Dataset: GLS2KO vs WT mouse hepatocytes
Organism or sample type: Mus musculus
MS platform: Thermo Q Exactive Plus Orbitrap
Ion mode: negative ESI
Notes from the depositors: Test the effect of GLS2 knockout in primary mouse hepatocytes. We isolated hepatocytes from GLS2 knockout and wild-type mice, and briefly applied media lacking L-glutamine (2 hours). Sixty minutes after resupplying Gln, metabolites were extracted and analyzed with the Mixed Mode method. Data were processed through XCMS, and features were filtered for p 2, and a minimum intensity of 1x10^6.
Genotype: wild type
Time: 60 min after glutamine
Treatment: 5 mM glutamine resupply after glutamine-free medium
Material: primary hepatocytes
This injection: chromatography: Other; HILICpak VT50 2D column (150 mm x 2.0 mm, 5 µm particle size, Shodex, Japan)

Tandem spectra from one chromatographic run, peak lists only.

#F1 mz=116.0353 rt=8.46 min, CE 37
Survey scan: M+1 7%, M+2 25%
strong (>30%): 50.198 54.655 57.247 74.433 77.286 89.015 95.465

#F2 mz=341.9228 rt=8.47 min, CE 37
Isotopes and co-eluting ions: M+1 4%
strong (>30%): 126.905
weak (<5%): 97.382

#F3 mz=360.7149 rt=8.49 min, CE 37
strong (>30%): 126.905 360.716
weak (<5%): 68.879 75.889

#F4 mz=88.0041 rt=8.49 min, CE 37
strong (>30%): 53.261 67.914 72.564

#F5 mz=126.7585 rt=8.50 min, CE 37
strong (>30%): 126.905
weak (<5%): 127.049

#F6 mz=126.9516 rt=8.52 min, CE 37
strong (>30%): 126.905
weak (<5%): 127.049

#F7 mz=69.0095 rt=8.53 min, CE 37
strong (>30%): 69.010
medium (5-30%): 52.857 61.779 64.552

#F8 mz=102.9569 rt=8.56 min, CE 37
strong (>30%): 59.014
medium (5-30%): 102.957

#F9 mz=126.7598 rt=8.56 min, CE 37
strong (>30%): 126.905

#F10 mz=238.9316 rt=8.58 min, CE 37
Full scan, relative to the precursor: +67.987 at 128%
strong (>30%): 102.957
medium (5-30%): 69.304 152.479 189.858 226.889

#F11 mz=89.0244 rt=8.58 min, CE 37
strong (>30%): 54.050 55.927 56.384 67.463 78.807 83.518 85.802 89.024

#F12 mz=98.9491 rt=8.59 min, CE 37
strong (>30%): 98.949
weak (<5%): 82.954

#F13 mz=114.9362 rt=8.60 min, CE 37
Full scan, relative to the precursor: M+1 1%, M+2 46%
strong (>30%): 114.936
weak (<5%): 69.065 85.108 98.931

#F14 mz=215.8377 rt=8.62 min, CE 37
strong (>30%): 126.905 215.838
medium (5-30%): 72.149
weak (<5%): 50.288 54.870 129.273 195.685 207.061

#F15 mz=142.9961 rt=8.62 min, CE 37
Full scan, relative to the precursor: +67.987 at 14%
strong (>30%): 75.009
medium (5-30%): 72.912 118.981

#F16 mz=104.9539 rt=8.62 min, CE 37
strong (>30%): 52.002 60.940 63.097 78.856 86.040

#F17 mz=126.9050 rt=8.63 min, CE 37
strong (>30%): 126.905
weak (<5%): 70.993

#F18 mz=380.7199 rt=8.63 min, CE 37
strong (>30%): 126.905
medium (5-30%): 380.715

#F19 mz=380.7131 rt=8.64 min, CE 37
strong (>30%): 126.905
medium (5-30%): 380.715

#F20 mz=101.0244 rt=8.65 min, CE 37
strong (>30%): 84.951

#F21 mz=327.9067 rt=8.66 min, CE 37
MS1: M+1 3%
strong (>30%): 126.905

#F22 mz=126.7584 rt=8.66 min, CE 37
strong (>30%): 126.905

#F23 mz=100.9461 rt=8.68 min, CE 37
strong (>30%): 100.946
weak (<5%): 70.978 84.951

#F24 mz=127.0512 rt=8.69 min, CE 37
strong (>30%): 126.905

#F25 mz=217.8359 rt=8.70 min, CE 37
strong (>30%): 126.905 217.836
weak (<5%): 69.898 103.140

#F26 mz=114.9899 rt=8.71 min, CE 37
strong (>30%): 66.117 72.102 72.106 80.243 91.797

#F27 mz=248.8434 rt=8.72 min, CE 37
strong (>30%): 98.949 112.986
medium (5-30%): 248.844
weak (<5%): 126.905

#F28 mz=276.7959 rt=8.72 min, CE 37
strong (>30%): 126.905 276.800

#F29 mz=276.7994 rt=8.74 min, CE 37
strong (>30%): 126.905 276.800

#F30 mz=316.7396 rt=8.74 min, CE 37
strong (>30%): 112.986 316.740
medium (5-30%): 126.905
weak (<5%): 180.973

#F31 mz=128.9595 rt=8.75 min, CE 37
strong (>30%): 54.122 56.704 59.083 87.540 100.989 105.910

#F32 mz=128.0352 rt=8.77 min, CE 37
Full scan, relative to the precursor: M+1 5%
strong (>30%): 128.036
medium (5-30%): 56.391 63.685 72.619 72.622 82.462 84.697 106.009 124.684

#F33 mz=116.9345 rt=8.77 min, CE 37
strong (>30%): 73.030 116.935
weak (<5%): 98.056

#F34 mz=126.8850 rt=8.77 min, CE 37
strong (>30%): 126.905
weak (<5%): 127.048

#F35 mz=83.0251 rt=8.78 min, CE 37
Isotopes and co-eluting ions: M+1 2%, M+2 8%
strong (>30%): 70.631 83.025
medium (5-30%): 63.094

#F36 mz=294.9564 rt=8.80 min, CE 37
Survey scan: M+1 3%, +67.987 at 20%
strong (>30%): 126.905
medium (5-30%): 71.678

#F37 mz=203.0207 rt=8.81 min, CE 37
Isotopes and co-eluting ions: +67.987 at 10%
strong (>30%): 145.062
medium (5-30%): 98.046 123.162 127.051

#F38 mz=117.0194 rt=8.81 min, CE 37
strong (>30%): 73.029 117.020
medium (5-30%): 111.062

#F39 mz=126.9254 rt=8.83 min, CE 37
strong (>30%): 126.905

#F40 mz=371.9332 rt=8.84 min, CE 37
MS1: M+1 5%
strong (>30%): 126.905

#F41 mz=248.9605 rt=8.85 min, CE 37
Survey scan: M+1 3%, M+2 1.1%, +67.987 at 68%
strong (>30%): 98.949 112.986
medium (5-30%): 126.905

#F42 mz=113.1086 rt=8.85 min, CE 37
strong (>30%): 68.996
medium (5-30%): 71.357 71.360 82.011 84.991
weak (<5%): 75.347

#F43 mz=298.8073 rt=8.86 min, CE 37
strong (>30%): 126.905
medium (5-30%): 50.751 51.519 82.205 164.757 207.772

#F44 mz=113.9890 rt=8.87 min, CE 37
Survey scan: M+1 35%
strong (>30%): 70.528
medium (5-30%): 65.973 72.671 87.493 94.007 95.301 97.382

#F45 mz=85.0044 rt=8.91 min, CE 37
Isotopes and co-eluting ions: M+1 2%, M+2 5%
strong (>30%): 85.004
medium (5-30%): 71.283
weak (<5%): 55.630 61.289 72.872 77.084 78.930 83.229

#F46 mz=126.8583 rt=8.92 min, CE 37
strong (>30%): 126.905

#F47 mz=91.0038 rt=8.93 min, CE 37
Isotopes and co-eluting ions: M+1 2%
strong (>30%): 56.269 62.162 62.555 81.063 88.906

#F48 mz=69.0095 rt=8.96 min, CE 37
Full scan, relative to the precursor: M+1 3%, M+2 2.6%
strong (>30%): 69.010
medium (5-30%): 59.710 66.806

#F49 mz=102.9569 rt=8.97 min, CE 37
strong (>30%): 59.014
weak (<5%): 50.904

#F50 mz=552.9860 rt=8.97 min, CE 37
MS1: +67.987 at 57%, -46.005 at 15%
strong (>30%): 112.986
medium (5-30%): 98.091 145.062 213.049 303.020 329.333 531.268

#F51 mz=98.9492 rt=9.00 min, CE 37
strong (>30%): 98.949
weak (<5%): 82.954
